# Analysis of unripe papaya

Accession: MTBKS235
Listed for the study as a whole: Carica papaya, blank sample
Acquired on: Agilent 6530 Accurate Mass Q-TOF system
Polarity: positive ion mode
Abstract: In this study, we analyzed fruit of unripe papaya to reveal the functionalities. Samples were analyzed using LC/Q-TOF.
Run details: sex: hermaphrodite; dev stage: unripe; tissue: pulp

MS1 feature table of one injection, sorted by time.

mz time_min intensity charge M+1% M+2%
776.226 38.24 4.0e3 1 78 69
851.249 38.26 1.6e3 - - -
491.374 38.27 2.7e3 2 71 -
957.583 38.27 1.4e3 1 58 -
714.583 38.27 1.3e3 - - -
364.255 38.30 1.8e3 - - -
698.585 38.31 2.2e3 - - -
941.612 38.31 1.5e3 - - -
490.412 38.31 1.4e3 - - -
114.090 38.31 1.3e3 - - -
491.378 38.32 1.8e3 - - -
428.377 38.32 1.3e3 - - -
244.189 38.32 1.6e3 - - -
853.241 38.32 1.3e3 - - -
444.392 38.33 1.7e3 - - -
452.322 38.33 1.4e3 - - -
760.216 38.34 2.6e3 - - -
852.246 38.34 2.5e3 - - -
684.571 38.35 1.8e3 - - -
491.384 38.35 1.6e3 - - -
469.359 38.36 2.5e3 - - -
850.245 38.36 3.0e3 - - -
172.097 38.37 2.2e3 - - -
572.424 38.37 1.6e3 - - -
516.419 38.37 1.4e3 - - -
469.858 38.38 1.4e3 - - -
155.151 38.39 1.4e3 - - -
922.009 38.40 3.9e3 - - -
469.865 38.40 1.3e3 - - -
851.246 38.41 2.4e3 - - -
817.653 38.41 1.3e3 - - -
853.250 38.41 1.3e3 - - -
1002.281 38.41 1.6e3 - - -
572.428 38.41 1.5e3 - - -
343.288 38.43 1.8e3 - - -
226.179 38.43 2.1e3 - - -
336.326 38.44 3.5e3 - - -
726.624 38.44 1.8e3 - - -
447.344 38.45 2.4e3 2 42 -
340.391 38.45 2.2e3 - - -
